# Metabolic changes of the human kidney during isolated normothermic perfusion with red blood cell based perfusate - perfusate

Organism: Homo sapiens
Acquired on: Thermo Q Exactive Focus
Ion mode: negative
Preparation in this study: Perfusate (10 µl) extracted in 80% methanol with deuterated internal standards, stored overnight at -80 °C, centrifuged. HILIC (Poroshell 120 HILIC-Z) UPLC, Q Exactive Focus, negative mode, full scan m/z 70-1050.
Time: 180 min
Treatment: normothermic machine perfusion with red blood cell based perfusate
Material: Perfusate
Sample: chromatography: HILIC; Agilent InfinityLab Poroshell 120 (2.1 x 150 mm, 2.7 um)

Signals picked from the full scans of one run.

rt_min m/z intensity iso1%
12.43 260.976 1.5e5 -
12.43 485.003 1.3e5 -
12.43 596.846 1.1e5 -
12.43 435.845 7.7e4 -
12.43 703.950 6.4e4 -
12.43 317.976 4.7e4 -
12.44 306.902 1.8e5 -
12.44 140.982 1.1e5 -
12.44 356.918 9.6e4 -
12.44 188.059 6.8e4 -
12.44 302.947 1.3e5 -
12.44 420.882 7.8e4 -
12.44 245.015 5.5e4 -
12.45 82.003 1.6e5 -
12.45 384.950 1.0e5 -
12.45 439.107 6.5e4 -
12.45 567.006 5.4e4 -
12.45 427.857 1.8e5 -
12.45 426.961 1.6e5 -
12.45 566.027 1.5e5 -
12.45 512.854 1.3e5 -
12.45 718.795 1.0e5 -
12.45 336.890 5.2e4 -
12.45 278.816 4.6e4 -
12.45 450.914 4.5e4 -
12.46 348.104 1.1e5 -
12.46 76.979 1.0e5 -
12.46 354.892 7.7e4 -
12.46 155.066 7.2e4 -
12.46 254.371 5.6e4 -
12.47 322.995 9.6e4 -
12.47 590.967 5.5e4 -
12.47 116.035 5.2e4 -
12.47 392.042 3.3e4 -
12.47 92.034 1.7e5 -
12.47 562.906 1.7e5 -
12.47 182.094 9.6e4 -
12.47 134.973 8.0e4 -
12.47 223.110 7.4e4 -
12.47 311.085 6.2e4 -
12.47 475.921 6.1e4 -
12.47 141.904 5.9e4 -
12.47 362.898 5.1e4 -
12.48 522.831 7.7e4 -
12.48 115.076 7.2e4 -
12.48 430.849 5.0e4 -
12.48 460.830 9.5e4 -
12.48 279.067 4.3e4 -
12.49 258.964 1.9e5 -
12.49 417.869 1.1e5 -
12.49 278.816 4.8e4 -
12.49 307.877 4.4e4 -
12.49 130.087 1.1e5 -
12.49 196.864 9.6e4 -
12.49 183.005 5.7e4 -
12.49 117.056 5.6e4 -
12.49 205.160 5.0e4 -
12.49 221.105 4.4e4 -
12.49 98.967 4.2e4 -
12.50 178.928 1.4e5 -
12.50 281.249 6.3e4 -
12.50 119.000 5.8e4 -
12.50 142.065 5.5e4 -
12.50 248.057 5.2e4 -
12.50 105.019 1.3e5 -
12.50 368.911 7.3e4 -
12.50 510.025 6.5e4 -
12.50 696.092 6.4e4 -
12.50 418.893 6.0e4 -
12.50 241.217 5.7e4 -
12.50 254.897 4.9e4 -
12.51 171.139 1.3e5 -
12.51 434.919 1.2e5 -
12.51 197.012 1.1e5 -
12.51 233.155 1.1e5 -
12.51 508.964 9.4e4 -
12.51 165.040 8.0e4 -
12.51 380.877 6.2e4 -
12.51 143.023 2.3e5 -
12.51 396.889 1.4e5 -
12.51 159.078 9.9e4 -
12.51 223.110 9.3e4 -
12.51 389.005 9.1e4 -
12.51 466.934 8.8e4 -
12.51 302.928 7.9e4 -
12.51 629.938 7.7e4 -
12.51 452.080 7.1e4 -
12.51 201.025 6.3e4 -
12.52 141.052 1.8e5 -
12.52 411.991 1.7e5 -
12.52 331.000 1.5e5 -
12.52 442.992 1.4e5 -
12.52 282.957 1.1e5 -
12.52 393.918 9.3e4 -
12.52 462.880 9.2e4 -
12.52 630.914 8.5e4 -
12.52 129.092 5.7e4 -
12.52 123.021 4.1e4 -
12.52 84.009 1.1e5 -
12.52 314.969 9.3e4 -
12.52 87.045 7.9e4 -
12.52 315.041 7.4e4 -
12.52 119.976 4.3e4 -
12.53 710.936 1.8e5 -
12.53 492.891 1.7e5 -
12.53 162.978 9.7e4 -
12.53 192.911 9.0e4 -
12.53 500.875 7.7e4 -
12.53 76.979 6.4e4 -
12.53 90.028 6.3e4 -
12.53 662.874 2.0e5 -
12.53 80.012 1.8e5 -
12.53 373.010 1.8e5 -
12.53 614.090 1.4e5 -
12.53 766.857 1.3e5 -
12.53 547.936 1.2e5 -
12.53 196.864 1.1e5 -
12.53 624.836 1.0e5 -
12.53 97.027 9.4e4 -
12.53 526.956 5.8e4 -
12.53 427.945 5.7e4 -
12.53 113.993 5.3e4 -
12.53 439.108 4.7e4 -
12.53 111.000 3.8e4 -
12.54 101.024 1.5e5 -
12.54 451.087 1.4e5 -
12.54 505.931 1.1e5 -
12.54 222.931 8.9e4 -
12.54 658.974 8.9e4 -
12.54 399.897 8.4e4 -
12.54 138.020 8.3e4 -
12.54 706.837 7.5e4 -
12.54 224.096 7.3e4 -
12.54 378.927 7.2e4 -
12.54 412.992 6.9e4 -
12.54 352.924 5.6e4 -
12.54 429.106 2.5e5 -
12.54 195.906 2.2e5 -
12.54 95.980 1.9e5 -
12.54 248.997 1.9e5 -
12.54 430.099 1.1e5 -
12.54 286.908 9.7e4 -
12.54 171.986 9.4e4 -
12.54 518.971 9.2e4 -
12.54 101.011 9.1e4 -
12.54 436.969 8.1e4 -
12.54 364.961 6.0e4 -
12.54 444.901 5.0e4 -
12.55 115.007 2.6e5 -
12.55 346.929 2.3e5 -
12.55 383.930 1.8e5 -
12.55 362.949 1.8e5 -
12.55 428.932 9.5e4 -
12.55 466.909 8.1e4 -
12.55 499.873 7.4e4 -
12.55 186.077 6.9e4 -
12.55 510.873 6.6e4 -
12.55 567.005 6.5e4 -
12.55 347.904 6.0e4 -
12.55 413.004 5.3e4 -
12.56 143.991 2.7e5 -
12.56 434.949 2.5e5 -
12.56 494.970 1.4e5 -
12.56 650.916 1.1e5 -
12.56 96.977 9.1e4 -
12.56 165.040 8.8e4 -
12.56 248.057 7.8e4 -
12.56 205.974 7.4e4 -
12.56 307.002 6.0e4 -
12.56 292.011 5.0e4 -
12.56 354.961 4.4e4 -
12.56 118.927 1.6e5 -
12.56 76.970 1.2e5 -
12.56 410.887 1.2e5 -
12.56 159.103 1.0e5 -
12.56 542.832 1.0e5 -
12.56 455.014 9.0e4 -
12.56 448.950 7.9e4 -
12.56 224.165 6.6e4 -
12.56 76.979 5.9e4 -
12.56 98.980 3.4e4 -
12.57 154.947 2.6e5 -
12.57 159.939 1.2e5 -
12.57 384.906 2.7e5 -
12.57 114.934 2.1e5 -
12.57 96.976 2.1e5 -
12.57 151.051 1.3e5 -
12.57 171.027 1.2e5 -
12.57 140.138 7.1e4 -
12.57 141.904 6.7e4 -
12.57 241.217 5.5e4 -
12.57 732.918 5.4e4 -
12.58 428.022 1.6e5 -
12.58 173.957 1.6e5 -
12.58 384.931 1.1e5 -
12.58 544.884 7.4e4 -
12.58 362.898 7.1e4 -
12.58 177.983 6.2e4 -
12.58 232.979 2.4e5 -
12.58 82.003 2.2e5 -
12.58 570.894 1.6e5 -
12.58 598.954 1.4e5 -
12.58 145.970 1.2e5 -
12.58 169.012 1.2e5 -
12.58 472.067 1.1e5 -
12.58 552.035 8.1e4 -
12.58 137.036 7.8e4 -
12.58 354.925 5.8e4 -
12.58 444.032 5.0e4 -
12.58 244.962 5.0e4 -
12.58 405.912 4.3e4 -
12.59 568.915 2.6e5 -
12.59 232.965 1.6e5 -
12.59 407.948 1.5e5 -
12.59 633.034 1.4e5 -
12.59 423.928 1.3e5 -
12.59 168.980 7.8e4 -
12.59 287.977 7.6e4 -
12.59 201.412 7.0e4 -
12.59 386.942 6.8e4 -
12.59 279.066 5.2e4 -
12.59 96.985 4.7e4 -
12.59 684.856 2.2e5 -
12.59 175.018 2.2e5 -
12.59 532.983 2.1e5 -
12.59 656.996 1.9e5 -
12.59 606.953 1.9e5 -
12.59 451.889 1.8e5 -
12.59 493.994 1.3e5 -
12.59 347.020 1.2e5 -
12.59 533.090 1.1e5 -
12.59 370.078 1.1e5 -
12.59 418.870 9.3e4 -
12.59 456.965 8.7e4 -
12.59 576.972 8.1e4 -
12.59 396.971 7.8e4 -
12.59 478.841 6.5e4 -
12.59 88.012 4.2e4 -
12.60 100.010 2.6e5 -
12.60 92.034 1.9e5 -
12.60 488.891 1.8e5 -
12.60 301.927 1.8e5 -
12.60 412.966 1.4e5 -
12.60 265.017 1.2e5 -
12.60 614.985 1.1e5 -
12.60 548.912 9.3e4 -
12.60 157.005 8.6e4 -
12.60 101.061 7.4e4 -
12.60 511.108 6.3e4 -
12.60 800.795 5.6e4 -
12.60 134.973 5.4e4 -
12.60 696.092 4.9e4 -
12.60 738.997 1.1e5 -
12.60 237.036 7.2e4 -
12.60 119.070 6.5e4 -
12.60 354.892 6.4e4 -
12.60 254.371 5.2e4 -
12.61 128.005 1.5e5 -
12.61 163.087 1.2e5 -
12.61 591.024 8.7e4 -
12.61 658.774 7.8e4 -
12.61 415.964 6.2e4 -
12.61 508.965 4.1e4 -
12.61 553.011 1.6e5 -
12.61 123.026 9.9e4 -
12.61 196.864 9.4e4 -
12.61 419.928 6.7e4 -
12.61 452.081 6.4e4 -
12.61 336.890 5.6e4 -
12.61 592.875 5.4e4 -
12.61 278.817 4.5e4 -
12.62 160.936 1.6e5 -
12.62 116.972 1.5e5 -
12.62 109.041 1.2e5 -
12.62 127.996 9.5e4 -
12.62 222.931 8.6e4 -
12.62 115.076 8.2e4 -
12.62 516.952 1.3e5 -
12.62 444.901 5.8e4 -
12.62 228.004 5.1e4 -
12.62 616.069 4.7e4 -
12.62 129.005 3.8e4 -
12.63 489.952 6.7e4 -
12.64 329.987 1.8e5 -
12.64 366.946 8.8e4 -
12.64 510.026 4.9e4 -
12.64 471.009 1.3e5 -
12.64 147.066 1.1e5 -
12.64 522.831 8.6e4 -
12.64 510.873 6.2e4 -
12.64 544.883 5.5e4 -
12.65 166.994 2.7e5 -
12.65 510.106 2.7e5 -
12.65 183.013 2.1e5 -
12.65 440.898 1.3e5 -
12.65 330.964 1.3e5 -
12.65 652.896 1.0e5 -
12.65 197.012 9.8e4 -
12.65 460.830 5.9e4 -
12.65 337.236 5.1e4 -
12.65 292.011 4.8e4 -
12.65 244.962 4.1e4 -
12.65 205.160 3.8e4 -
12.65 117.056 3.6e4 -
12.65 144.024 2.0e5 -
12.65 124.001 1.7e5 -
12.65 165.040 1.0e5 -
12.65 462.880 9.6e4 -
12.65 96.978 7.6e4 -
12.65 223.108 7.5e4 -
12.65 241.217 7.1e4 -
12.65 281.249 7.0e4 -
12.65 74.033 5.7e4 -
12.65 548.936 5.4e4 -
12.65 349.099 5.3e4 -
12.65 229.002 4.6e4 -
12.65 113.993 4.2e4 -
12.66 448.950 1.1e5 -
12.66 76.979 6.1e4 -
12.66 222.931 6.9e4 -
12.66 118.969 5.3e4 -
12.67 174.894 2.5e5 -
12.67 362.898 7.6e4 -
12.67 478.842 5.9e4 -
12.67 307.003 5.4e4 -
12.67 111.020 5.3e4 -
12.67 516.923 5.2e4 -
12.67 159.078 1.0e5 -
12.67 392.938 7.8e4 -
12.67 205.974 7.4e4 -
12.67 272.883 6.6e4 -
12.67 227.101 5.1e4 -
12.67 265.148 4.2e4 -
12.68 141.053 1.8e5 -
12.68 140.980 1.6e5 -
12.68 670.011 9.3e4 -
12.68 366.946 6.1e4 -
12.68 85.029 4.1e4 -
12.68 294.906 3.8e4 -
12.68 514.844 6.4e4 -
12.68 311.086 5.5e4 -
12.68 278.817 4.4e4 -
12.69 248.987 2.5e5 -
12.69 446.881 8.9e4 -
12.69 542.833 8.5e4 -
12.69 280.968 7.3e4 -
12.69 436.928 6.4e4 -
12.69 354.925 5.8e4 -
12.69 439.107 5.3e4 -
12.69 534.066 4.5e4 -
12.69 116.035 3.2e4 -
12.69 406.888 2.3e5 -
12.69 588.009 1.7e5 -
12.69 330.989 1.4e5 -
12.69 386.885 9.3e4 -
12.69 298.906 6.4e4 -
12.69 226.028 4.6e4 -
12.70 452.081 7.6e4 -
12.70 224.096 6.3e4 -
12.71 324.884 2.4e5 -
12.71 305.875 8.7e4 -
12.71 138.020 7.3e4 -
12.71 396.911 6.5e4 -
12.71 336.890 6.4e4 -
12.71 140.009 6.3e4 -
12.71 244.962 5.5e4 -
12.71 452.064 5.9e4 -
12.71 399.897 5.1e4 -
12.71 317.976 3.5e4 -
12.72 82.003 1.4e5 -
12.72 217.003 6.9e4 -
12.72 228.004 5.5e4 -
12.72 462.881 5.3e4 -
12.72 368.911 5.2e4 -
12.72 418.893 4.6e4 -
12.72 76.979 7.6e4 -
12.73 190.955 5.0e4 -
12.73 228.932 2.2e5 -
12.73 164.978 1.7e5 -
12.73 366.946 4.8e4 -
12.73 311.086 4.7e4 -
12.73 448.949 4.6e4 -
12.73 142.065 4.3e4 -
12.73 460.904 3.6e4 -
12.73 426.961 3.1e4 -
12.74 364.877 1.1e5 -
12.74 658.775 5.7e4 -
12.74 408.867 4.7e4 -
12.74 342.895 8.7e4 -
12.74 432.841 6.6e4 -
12.74 165.951 6.0e4 -
12.74 369.981 4.6e4 -
12.74 279.069 4.2e4 -
12.75 369.084 1.6e5 -
12.75 248.960 1.3e5 -
12.75 430.849 6.5e4 -
12.75 162.978 5.8e4 -
12.75 474.046 5.3e4 -
12.75 287.397 5.1e4 -
12.75 279.065 4.8e4 -
